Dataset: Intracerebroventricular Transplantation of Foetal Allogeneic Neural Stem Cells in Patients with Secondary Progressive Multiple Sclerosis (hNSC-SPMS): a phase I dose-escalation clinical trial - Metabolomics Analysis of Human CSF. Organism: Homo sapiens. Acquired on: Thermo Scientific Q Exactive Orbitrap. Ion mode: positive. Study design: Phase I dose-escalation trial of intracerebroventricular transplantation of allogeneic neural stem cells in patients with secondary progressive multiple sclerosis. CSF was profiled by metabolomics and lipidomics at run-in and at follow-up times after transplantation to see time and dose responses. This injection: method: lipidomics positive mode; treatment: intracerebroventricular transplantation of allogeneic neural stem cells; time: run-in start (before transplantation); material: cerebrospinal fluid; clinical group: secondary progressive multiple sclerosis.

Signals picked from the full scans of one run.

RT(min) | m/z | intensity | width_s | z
3.07 | 300.0243 | 2.5e4 | 34 | -
3.07 | 166.0516 | 2.3e4 | 39 | -
3.07 | 404.9927 | 1.8e4 | 30 | -
3.07 | 338.9681 | 1.5e4 | 5 | -
3.09 | 177.0436 | 1.8e5 | 59 | -
3.09 | 177.0799 | 5.6e4 | 47 | -
3.09 | 261.1551 | 3.5e4 | 51 | -
3.09 | 241.1228 | 3.1e4 | 50 | -
3.09 | 221.1599 | 2.6e4 | 37 | -
3.09 | 258.9978 | 2.6e4 | 31 | -
3.09 | 305.1101 | 2.4e4 | 38 | -
3.09 | 227.0563 | 1.7e4 | 29 | -
3.09 | 187.0829 | 1.6e4 | 8 | -
3.09 | 217.0750 | 1.6e4 | 18 | -
3.09 | 182.0320 | 1.4e4 | 7 | -
3.11 | 205.1106 | 1.9e5 | 47 | -
3.11 | 361.1022 | 1.4e5 | 39 | 1
3.11 | 158.0490 | 5.0e4 | 47 | -
3.11 | 205.0858 | 4.2e4 | 78 | -
3.11 | 303.1140 | 3.6e4 | 33 | -
3.11 | 284.0466 | 2.6e4 | 46 | -
3.11 | 240.9866 | 2.3e4 | 35 | -
3.11 | 227.1061 | 2.2e4 | 39 | -
3.14 | 260.1171 | 2.6e5 | 73 | -
3.14 | 279.1481 | 1.5e5 | 47 | -
3.14 | 346.1262 | 8.6e4 | 38 | -
3.14 | 158.0127 | 8.5e4 | 64 | -
3.14 | 342.0713 | 7.4e4 | 37 | -
3.14 | 223.1212 | 3.9e4 | 53 | -
3.14 | 200.9968 | 3.6e4 | 48 | -
3.14 | 176.9831 | 3.2e4 | 57 | -
3.14 | 282.0136 | 2.6e4 | 26 | -
3.14 | 228.0829 | 2.2e4 | 33 | -
3.14 | 246.1438 | 1.8e4 | 21 | -
3.14 | 348.1237 | 1.7e4 | 14 | -
3.14 | 180.0453 | 1.6e4 | 18 | -
3.14 | 156.1021 | 1.6e4 | 31 | -
3.14 | 531.2723 | 1.5e4 | 12 | -
3.16 | 221.1235 | 2.7e5 | 70 | -
3.16 | 303.0778 | 9.7e4 | 35 | -
3.16 | 265.1681 | 8.9e4 | 46 | 1
3.16 | 319.0554 | 8.5e4 | 39 | -
3.16 | 301.0449 | 6.7e4 | 34 | -
3.16 | 383.0470 | 4.4e4 | 67 | -
3.16 | 322.9901 | 3.8e4 | 46 | -
3.16 | 139.9880 | 3.3e4 | 66 | -
3.16 | 305.0751 | 3.0e4 | 31 | -
3.16 | 219.0542 | 2.9e4 | 47 | -
3.16 | 160.0168 | 2.6e4 | 60 | -
3.16 | 163.0635 | 2.6e4 | 46 | -
3.16 | 348.0989 | 2.4e4 | 27 | -
3.16 | 317.0224 | 2.4e4 | 31 | -
3.16 | 614.5723 | 2.3e4 | 5 | -
3.16 | 369.0675 | 1.6e4 | 8 | -
3.18 | 750.5586 | 1.2e5 | 8 | 1
3.18 | 345.0996 | 6.4e4 | 39 | 1
3.18 | 216.0909 | 4.0e4 | 47 | -
3.18 | 160.0456 | 3.8e4 | 55 | -
3.18 | 219.1270 | 2.9e4 | 44 | -
3.18 | 321.0802 | 2.7e4 | 31 | -
3.18 | 205.1172 | 2.2e4 | 34 | -
3.18 | 153.1024 | 2.1e4 | 43 | -
3.18 | 610.1843 | 1.9e4 | 30 | -
3.18 | 364.0765 | 1.5e4 | 18 | -
3.20 | 680.4808 | 7.4e4 | 8 | 1
3.20 | 764.5743 | 4.8e4 | 8 | 1
3.20 | 199.0756 | 3.3e4 | 48 | -
3.20 | 358.0492 | 1.6e4 | 17 | -
3.20 | 353.2671 | 1.5e4 | 10 | -
3.20 | 312.3263 | 1.4e4 | 12 | -
3.22 | 550.6288 | 1.2e5 | 9 | 1
3.22 | 219.0302 | 1.1e5 | 55 | -
3.22 | 263.1453 | 8.3e4 | 47 | -
3.22 | 218.1066 | 8.1e4 | 51 | -
3.22 | 512.5042 | 6.2e4 | 8 | -
3.22 | 201.0973 | 4.5e4 | 47 | -
3.22 | 184.0569 | 4.1e4 | 44 | -
3.22 | 221.0988 | 3.2e4 | 55 | -
3.22 | 176.0232 | 2.8e4 | 53 | -
3.22 | 205.0672 | 2.6e4 | 38 | -
3.22 | 200.0345 | 2.2e4 | 46 | -
3.22 | 187.0565 | 2.1e4 | 27 | -
3.22 | 559.4945 | 1.9e4 | 7 | -
3.22 | 197.1286 | 1.8e4 | 34 | -
3.22 | 181.0147 | 1.6e4 | 17 | -
3.22 | 238.0612 | 1.5e4 | 14 | -
3.24 | 175.0643 | 7.6e4 | 51 | -
3.24 | 204.0903 | 5.7e4 | 53 | -
3.24 | 260.1536 | 4.8e4 | 48 | -
3.24 | 199.0392 | 3.7e4 | 51 | -
3.24 | 1021.3053 | 3.2e4 | 5 | -
3.24 | 261.1204 | 3.0e4 | 47 | -
3.24 | 279.1118 | 2.9e4 | 56 | -
3.24 | 277.1689 | 2.8e4 | 48 | -
3.24 | 161.0408 | 2.7e4 | 47 | -
3.24 | 244.0607 | 2.5e4 | 44 | -
3.24 | 201.1085 | 2.4e4 | 38 | -
3.24 | 198.0802 | 2.1e4 | 34 | -
3.24 | 277.0083 | 2.0e4 | 30 | -
3.24 | 222.0925 | 1.9e4 | 26 | -
